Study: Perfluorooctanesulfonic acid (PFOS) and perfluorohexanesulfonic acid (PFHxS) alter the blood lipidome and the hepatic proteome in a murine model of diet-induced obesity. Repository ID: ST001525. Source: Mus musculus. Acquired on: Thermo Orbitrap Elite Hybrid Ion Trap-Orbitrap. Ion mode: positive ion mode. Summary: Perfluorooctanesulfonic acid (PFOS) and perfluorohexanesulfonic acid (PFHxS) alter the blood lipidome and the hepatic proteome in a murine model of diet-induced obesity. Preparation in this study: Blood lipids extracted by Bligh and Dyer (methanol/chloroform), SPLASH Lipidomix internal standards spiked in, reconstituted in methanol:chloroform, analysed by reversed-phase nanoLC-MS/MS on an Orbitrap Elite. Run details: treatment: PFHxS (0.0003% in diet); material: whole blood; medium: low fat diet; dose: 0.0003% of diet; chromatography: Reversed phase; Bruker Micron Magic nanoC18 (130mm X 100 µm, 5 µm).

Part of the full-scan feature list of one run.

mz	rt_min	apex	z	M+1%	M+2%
832.239	50.60	2.4e5	1	76	48
531.407	50.60	2.4e5	1	33	-
906.258	50.60	2.2e5	1	82	62
1151.279	50.60	1.7e5	1	106	103
855.205	50.60	1.6e5	1	81	58
553.389	50.60	9.1e4	1	25	-
631.113	50.60	7.3e4	1	53	36
624.199	50.60	6.7e4	1	50	35
837.194	50.60	6.1e4	1	84	40
601.177	50.60	5.7e4	1	40	-
1008.361	50.60	5.1e4	1	75	71
471.095	50.60	4.9e4	-	-	-
707.168	50.60	4.7e4	1	56	30
684.202	50.60	3.7e4	1	48	-
691.136	50.60	3.6e4	1	67	56
639.627	50.60	3.3e4	1	34	-
965.294	50.60	3.1e4	-	-	-
420.993	50.60	3.1e4	-	-	-
645.204	50.60	2.5e4	1	50	-
541.119	50.60	2.4e4	1	45	-
982.255	50.60	2.3e4	1	93	74
952.207	50.60	2.2e4	-	-	-
751.195	50.60	2.1e4	-	-	-
493.049	50.60	2.1e4	3	109	-
639.071	50.60	2.1e4	-	-	-
452.076	50.60	2.1e4	-	-	-
443.105	50.60	2.0e4	-	-	-
551.019	50.60	2.0e4	-	-	-
563.110	50.60	1.8e4	-	-	-
565.053	50.60	1.7e4	-	-	-
804.262	50.60	1.7e4	-	-	-
475.040	50.60	1.6e4	-	-	-
537.165	50.60	1.5e4	-	-	-
504.594	50.60	1.4e4	-	-	-
503.108	50.66	1.9e7	1	51	34
610.184	50.66	1.4e7	1	60	41
781.187	50.66	1.3e7	1	72	59
741.195	50.66	7.6e6	1	72	54
776.232	50.66	6.4e6	1	70	54
924.269	50.66	4.9e6	1	88	72
